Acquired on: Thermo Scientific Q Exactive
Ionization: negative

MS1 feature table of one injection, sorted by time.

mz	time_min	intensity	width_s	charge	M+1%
125.018	5.32	3.9e4	18	-	-
78.959	5.33	3.4e4	21	-	-
116.035	5.34	1.0e5	26	-	-
144.030	5.34	3.3e4	24	-	-
185.082	5.35	2.0e5	25	1	11
92.975	5.35	1.8e5	89	-	-
182.921	5.35	1.5e5	4	-	-
102.056	5.35	7.5e4	27	-	-
283.029	5.35	6.1e4	22	-	-
226.801	5.35	5.5e4	31	-	-
224.803	5.36	1.3e5	29	-	-
159.869	5.36	8.6e4	47	-	-
94.972	5.36	7.4e4	30	-	-
120.987	5.36	3.6e4	48	-	-
248.973	5.37	3.3e4	66	-	-
78.919	5.37	3.2e4	25	-	-
140.963	5.38	3.3e5	3	-	-
137.024	5.39	1.3e5	182	-	-
114.936	5.40	3.1e5	5	-	-
251.071	5.40	2.7e5	21	-	-
299.006	5.40	1.4e5	23	-	-
328.984	5.40	7.5e4	22	-	-
273.053	5.40	4.0e4	15	-	-
225.796	5.40	3.6e4	25	-	-
305.023	5.41	1.2e5	38	-	-
345.016	5.41	5.6e4	25	-	-
123.989	5.41	3.9e4	14	-	-
178.815	5.41	3.4e4	17	-	-
174.992	5.43	2.4e5	25	-	-
234.976	5.43	2.3e5	46	-	-
246.981	5.43	1.9e5	14	-	-
204.970	5.43	1.0e5	13	-	-
181.009	5.43	1.0e5	11	-	-
123.946	5.43	5.6e4	10	-	-
256.996	5.43	5.3e4	13	-	-
198.954	5.43	3.6e4	11	-	-
183.898	5.43	3.1e4	17	-	-
176.817	5.43	3.0e4	14	-	-
310.935	5.44	3.5e4	8	-	-
162.960	5.44	3.1e4	12	-	-
137.905	5.45	4.8e4	24	-	-
263.012	5.46	7.7e4	15	-	-
270.942	5.46	4.6e4	11	-	-
224.023	5.46	4.5e4	27	-	-
100.926	5.46	3.4e4	10	-	-
132.982	5.47	3.1e4	15	-	-
99.926	5.48	3.0e5	11	-	-
143.991	5.48	2.4e5	13	-	-
202.026	5.48	1.4e5	29	-	-
286.974	5.48	7.1e4	11	-	-
215.838	5.48	4.6e4	21	-	-
83.050	5.48	3.4e4	4	-	-
120.987	5.48	3.4e4	7	-	-
197.808	5.48	3.1e4	5	-	-
127.997	5.49	1.0e5	31	-	-
247.843	5.49	3.2e4	11	-	-
143.915	5.49	2.8e5	11	-	-
188.056	5.49	2.6e5	24	-	-
148.906	5.49	1.4e5	9	-	-
172.958	5.49	7.3e4	97	-	-
76.012	5.49	3.7e4	28	-	-
114.936	5.50	2.9e5	5	-	-
182.921	5.50	2.2e5	10	-	-
135.030	5.50	2.1e5	13	-	-
218.006	5.50	1.7e5	30	-	-
133.051	5.50	8.4e4	26	-	-
144.067	5.50	8.0e4	27	-	-
262.955	5.50	7.5e4	2	-	-
156.912	5.51	1.5e5	7	-	-
74.024	5.51	6.8e4	18	-	-
278.929	5.51	5.4e4	3	-	-
112.923	5.51	4.4e4	5	-	-
206.942	5.51	3.6e4	22	-	-
179.918	5.52	1.1e5	2	-	-
236.971	5.52	9.7e4	35	-	-
158.910	5.52	6.3e4	3	-	-
122.061	5.52	6.0e4	6	-	-
376.906	5.52	4.6e4	3	-	-
195.077	5.52	3.8e4	2	-	-
124.040	5.52	3.7e4	29	-	-
223.028	5.52	3.4e4	15	-	-
113.061	5.53	2.6e5	3	-	-
459.326	5.53	2.4e5	3	1	38
180.957	5.53	2.2e5	3	-	-
105.955	5.53	1.8e5	2	-	-
363.202	5.53	1.4e5	3	-	-
265.075	5.53	1.3e5	3	-	-
375.202	5.53	1.1e5	2	-	-
379.197	5.53	1.1e5	2	-	-
215.051	5.53	1.1e5	3	-	-
224.165	5.53	1.1e5	3	-	-
421.244	5.53	9.6e4	2	-	-
391.197	5.53	8.6e4	2	-	-
361.187	5.53	8.3e4	2	-	-
305.161	5.53	8.2e4	3	-	-
239.060	5.53	8.0e4	5	-	-
403.234	5.53	7.7e4	2	-	-
352.213	5.53	7.5e4	2	-	-
433.244	5.53	7.1e4	2	-	-
347.171	5.53	7.1e4	3	-	-
346.260	5.53	6.7e4	2	-	-
137.061	5.53	6.5e4	3	-	-
299.150	5.53	5.9e4	3	-	-
403.264	5.53	4.9e4	2	-	-
357.192	5.53	4.8e4	2	-	-
120.038	5.53	4.6e4	30	-	-
477.270	5.53	4.5e4	3	-	-
153.092	5.53	4.2e4	10	-	-
221.154	5.53	4.2e4	3	-	-
196.073	5.53	4.0e4	3	-	-
115.051	5.53	4.0e4	5	-	-
387.202	5.53	3.8e4	3	-	-
139.051	5.53	3.6e4	9	-	-
165.056	5.53	3.4e4	20	-	-
225.113	5.53	3.3e4	5	-	-
385.040	5.54	1.4e5	3	-	-
437.239	5.54	8.9e4	3	-	-
182.955	5.54	8.5e4	2	-	-
97.977	5.55	1.7e5	2	-	-
608.910	5.55	7.6e4	5	-	-
519.347	5.55	7.5e4	5	-	-
516.950	5.55	7.0e4	3	-	-
145.969	5.55	6.1e4	11	-	-
301.000	5.55	4.6e4	2	-	-
437.949	5.55	4.2e4	6	-	-
127.051	5.55	4.1e4	15	-	-
159.965	5.56	2.9e5	14	-	-
337.974	5.56	2.3e5	10	-	-
144.973	5.56	1.7e5	8	-	-
650.853	5.56	9.4e4	7	-	-
156.781	5.56	9.0e4	3	-	-
244.113	5.56	5.9e4	31	-	-
299.002	5.57	1.7e5	10	-	-
353.160	5.57	1.7e5	5	-	-
510.934	5.57	1.3e5	6	-	-
240.952	5.57	1.1e5	6	-	-
228.064	5.57	6.5e4	3	-	-
451.231	5.57	6.1e4	4	-	-
134.945	5.57	4.1e4	7	-	-
454.918	5.58	3.5e5	5	-	-
630.902	5.58	2.5e5	6	1	18
842.829	5.58	2.5e5	4	-	-
97.977	5.58	1.8e5	5	-	-
354.925	5.58	1.7e5	5	-	-
552.894	5.58	1.7e5	5	-	-
882.764	5.58	1.6e5	5	-	-
728.878	5.58	1.0e5	6	-	-
940.805	5.58	9.0e4	2	-	-
450.615	5.58	7.2e4	5	-	-
980.739	5.58	7.2e4	3	-	-
534.883	5.58	6.7e4	3	-	-
748.849	5.58	5.8e4	3	-	-
187.001	5.58	5.4e4	5	-	-
982.738	5.58	3.1e4	4	-	-
687.812	5.58	3.1e4	4	-	-
352.731	5.59	2.1e5	5	-	-
134.944	5.59	2.1e5	9	-	-
338.929	5.59	1.9e5	5	-	-
258.964	5.59	1.2e5	6	-	-
219.006	5.59	1.1e5	10	-	-
650.872	5.59	1.0e5	3	-	-
328.900	5.59	1.0e5	6	-	-
436.906	5.59	9.0e4	6	-	-
884.762	5.59	8.9e4	4	-	-
590.831	5.59	6.7e4	5	-	-
584.865	5.59	5.0e4	5	-	-
354.729	5.59	3.0e4	3	-	-
452.902	5.60	3.1e5	6	-	-
353.156	5.60	1.9e5	5	-	-
784.788	5.60	1.9e5	6	1	36
352.734	5.60	1.2e5	6	-	-
604.865	5.60	1.0e5	5	-	-
844.827	5.60	9.9e4	4	-	-
552.876	5.60	9.1e4	6	-	-
139.976	5.60	9.0e4	5	-	-
736.798	5.60	6.7e4	4	-	-
289.027	5.60	6.7e4	6	-	-
451.227	5.60	6.3e4	3	-	-
355.919	5.60	6.3e4	7	-	-
314.980	5.61	3.2e5	12	1	17
550.879	5.61	2.8e5	6	-	-
686.811	5.61	2.4e5	6	-	-
648.855	5.61	2.1e5	6	1	13
688.809	5.61	1.9e5	6	-	-
588.834	5.61	1.5e5	7	-	-
392.937	5.61	1.4e5	11	-	-
396.979	5.61	1.2e5	7	-	-
454.899	5.61	1.0e5	6	-	-
649.877	5.61	7.6e4	5	-	-
494.956	5.61	6.5e4	5	-	-
412.957	5.62	2.1e5	9	-	-
158.970	5.62	1.5e5	14	-	-
490.857	5.62	1.1e5	6	-	-
490.914	5.62	6.7e4	8	-	-
258.970	5.62	5.0e4	5	-	-
147.068	5.63	3.1e5	3	-	-
254.839	5.63	1.2e5	7	-	-
114.980	5.63	8.2e4	9	-	-
670.836	5.63	5.2e4	10	-	-
74.024	5.64	1.1e5	3	-	-
294.903	5.65	1.0e5	11	-	-
392.880	5.65	9.7e4	11	-	-
99.047	5.65	5.8e4	10	-	-
212.957	5.65	4.8e4	7	-	-
217.107	5.65	4.1e4	5	-	-
240.992	5.66	1.7e5	10	-	-
418.974	5.66	1.4e5	7	-	-
182.955	5.66	7.8e4	6	-	-
461.275	5.66	5.0e4	6	-	-
109.066	5.66	4.0e4	6	-	-
165.055	5.66	3.5e4	7	-	-
417.249	5.66	3.5e4	6	-	-
180.957	5.67	1.6e5	6	-	-
294.960	5.67	9.3e4	10	-	-
93.035	5.67	6.2e4	9	-	-
389.218	5.67	4.8e4	5	-	-
475.255	5.67	3.9e4	3	-	-
319.140	5.67	3.9e4	3	-	-
401.218	5.67	3.3e4	7	-	-
572.859	5.67	3.0e4	7	-	-
205.989	5.68	1.1e5	5	-	-
375.202	5.68	1.0e5	5	-	-
183.066	5.68	6.2e4	10	-	-
186.017	5.68	5.9e4	5	-	-
243.124	5.68	5.9e4	7	-	-
403.264	5.68	5.7e4	5	-	-
405.213	5.68	5.2e4	5	-	-
122.061	5.68	5.1e4	6	-	-
314.005	5.68	5.0e4	5	-	-
303.181	5.68	4.8e4	4	-	-
136.052	5.68	4.8e4	9	-	-
149.055	5.68	4.8e4	8	-	-
431.228	5.68	4.7e4	4	-	-
359.207	5.68	4.5e4	3	-	-
415.234	5.68	4.5e4	5	-	-
151.076	5.68	4.5e4	3	-	-
361.223	5.68	4.5e4	4	-	-
157.016	5.68	4.0e4	5	-	-
283.155	5.68	3.8e4	5	-	-
113.061	5.69	3.5e5	5	-	-
150.002	5.69	1.9e5	11	-	-
99.045	5.69	1.8e5	5	-	-
363.202	5.69	1.8e5	5	1	19
259.118	5.69	1.5e5	5	-	-
305.161	5.69	1.4e5	4	-	-
437.239	5.69	1.3e5	5	-	-
379.197	5.69	1.3e5	5	-	-
241.108	5.69	1.1e5	5	-	-
299.150	5.69	9.3e4	4	-	-
519.347	5.69	8.9e4	6	-	-
352.213	5.69	8.6e4	3	-	-
321.155	5.69	7.8e4	4	-	-
275.150	5.69	7.7e4	3	-	-
433.244	5.69	7.7e4	5	-	-
411.982	5.69	7.1e4	6	-	-
377.218	5.69	6.7e4	3	-	-
149.024	5.69	6.5e4	10	-	-
373.187	5.69	6.4e4	6	-	-
449.239	5.69	6.3e4	5	-	-
346.260	5.69	6.2e4	5	-	-
393.213	5.69	5.6e4	4	-	-
319.176	5.69	5.5e4	5	-	-
166.051	5.69	5.3e4	6	-	-
345.192	5.69	5.3e4	5	-	-
235.974	5.69	5.3e4	7	-	-
109.030	5.69	5.2e4	4	-	-
451.254	5.69	5.1e4	4	-	-
403.197	5.69	5.0e4	3	-	-
142.051	5.69	5.0e4	5	-	-
335.171	5.69	4.9e4	5	-	-
435.223	5.69	4.9e4	2	-	-
511.275	5.69	4.8e4	2	-	-
153.092	5.69	4.7e4	5	-	-
167.071	5.69	4.7e4	10	-	-
519.317	5.69	4.7e4	4	-	-
329.161	5.69	4.5e4	4	-	-
315.145	5.69	4.4e4	5	-	-
124.040	5.69	4.4e4	8	-	-
110.036	5.69	4.4e4	8	-	-
131.035	5.69	4.4e4	9	-	-
284.268	5.69	4.4e4	8	-	-
491.286	5.69	4.3e4	4	-	-
181.135	5.69	4.3e4	7	-	-
435.260	5.69	4.2e4	5	-	-
261.134	5.69	4.0e4	7	-	-
195.102	5.69	4.0e4	3	-	-
459.260	5.69	4.0e4	4	-	-
535.290	5.69	4.0e4	3	-	-
225.113	5.69	4.0e4	4	-	-
463.255	5.69	4.0e4	2	-	-
125.097	5.69	4.0e4	9	-	-
142.023	5.69	3.9e4	5	-	-
396.008	5.69	3.9e4	3	-	-
461.239	5.69	3.7e4	2	-	-
298.031	5.69	3.7e4	3	-	-
247.119	5.69	3.5e4	3	-	-
271.119	5.69	3.5e4	5	-	-
447.260	5.69	3.5e4	5	-	-
187.061	5.69	3.5e4	6	-	-
223.028	5.69	3.5e4	7	-	-
137.996	5.69	3.3e4	9	-	-
377.182	5.69	3.3e4	4	-	-
245.139	5.69	3.1e4	3	-	-
245.103	5.69	3.1e4	6	-	-
459.327	5.70	2.6e5	7	1	34
88.040	5.70	2.2e5	10	-	-
97.066	5.70	1.9e5	5	-	-
105.955	5.70	1.8e5	7	-	-
317.160	5.70	1.6e5	4	-	-
135.045	5.70	1.6e5	191	-	-
168.067	5.70	1.4e5	5	-	-
215.051	5.70	1.2e5	8	-	-
421.244	5.70	1.1e5	5	-	-
333.156	5.70	1.1e5	5	-	-
224.165	5.70	1.0e5	10	-	-
275.065	5.70	1.0e5	2	-	-
123.057	5.70	1.0e5	8	-	-
419.229	5.70	9.8e4	5	-	-
361.187	5.70	9.4e4	3	-	-
137.061	5.70	8.0e4	6	-	-
148.907	5.70	7.8e4	3	-	-
347.171	5.70	7.7e4	4	-	-
277.129	5.70	7.6e4	3	-	-
95.050	5.70	7.5e4	5	-	-
357.192	5.70	7.5e4	4	-	-
495.281	5.70	7.5e4	3	-	-
477.270	5.70	7.4e4	5	-	-
403.233	5.70	7.1e4	5	-	-
391.197	5.70	6.8e4	5	-	-
301.166	5.70	6.3e4	5	-	-
201.077	5.70	6.2e4	8	-	-
273.134	5.70	6.0e4	5	-	-
321.192	5.70	5.7e4	5	-	-
202.029	5.70	5.6e4	11	-	-
151.051	5.70	5.4e4	8	-	-
97.029	5.70	5.3e4	9	-	-
253.086	5.70	5.2e4	8	-	-
161.082	5.70	5.1e4	6	-	-
110.025	5.70	4.9e4	6	-	-
71.013	5.70	4.7e4	7	-	-
235.181	5.70	4.7e4	5	-	-
106.041	5.70	4.6e4	6	-	-
453.234	5.70	4.5e4	2	-	-
417.213	5.70	4.5e4	3	-	-
387.202	5.70	4.5e4	3	-	-
291.145	5.70	4.5e4	5	-	-
203.092	5.70	4.5e4	6	-	-
213.150	5.70	4.4e4	6	-	-
231.087	5.70	4.3e4	5	-	-
535.312	5.70	4.2e4	4	-	-
221.155	5.70	3.8e4	5	-	-
175.061	5.70	3.7e4	5	-	-
379.234	5.70	3.6e4	3	-	-
139.051	5.70	3.6e4	5	-	-
233.103	5.70	3.6e4	8	-	-
327.181	5.70	3.6e4	6	-	-
345.155	5.70	3.6e4	3	-	-
385.223	5.70	3.4e4	4	-	-
187.108	5.70	3.4e4	4	-	-
289.129	5.70	3.3e4	5	-	-
165.067	5.70	3.3e4	5	-	-
123.048	5.70	3.1e4	5	-	-
74.024	5.70	2.4e5	6	-	-
137.025	5.70	1.0e5	8	-	-
325.184	5.70	9.1e4	12	-	-
95.025	5.70	8.3e4	8	-	-
159.066	5.70	8.3e4	6	-	-
112.041	5.70	7.9e4	9	-	-
137.036	5.70	7.3e4	9	-	-
177.077	5.70	6.7e4	6	-	-
165.040	5.70	6.3e4	5	-	-
144.045	5.70	6.1e4	8	-	-
139.076	5.70	5.4e4	5	-	-
124.007	5.70	5.2e4	6	-	-
168.030	5.70	4.3e4	5	-	-
204.968	5.70	4.3e4	6	-	-
285.182	5.70	3.9e4	5	-	-
158.910	5.70	3.0e4	6	-	-
103.040	5.71	2.2e5	13	-	-
82.041	5.71	7.2e4	7	-	-
128.045	5.71	6.3e4	9	-	-
183.005	5.71	4.9e4	6	-	-
87.020	5.71	4.5e4	6	-	-
118.010	5.71	4.3e4	6	-	-
181.917	5.71	4.2e4	5	-	-
114.936	5.72	3.2e5	7	-	-
281.108	5.72	2.1e5	3	1	15
130.061	5.72	1.9e5	33	-	-
116.935	5.72	1.5e5	7	-	-
186.104	5.72	1.4e5	10	-	-
109.041	5.72	1.1e5	8	-	-
179.918	5.72	9.5e4	5	-	-
251.097	5.72	4.2e4	2	-	-
156.067	5.72	3.4e4	5	-	-
248.973	5.72	3.1e4	5	-	-
171.958	5.73	2.9e5	3	-	-
138.020	5.73	2.1e5	8	-	-
148.907	5.73	2.0e5	2	-	-
219.002	5.73	1.8e5	5	-	-
218.006	5.73	1.7e5	10	-	-
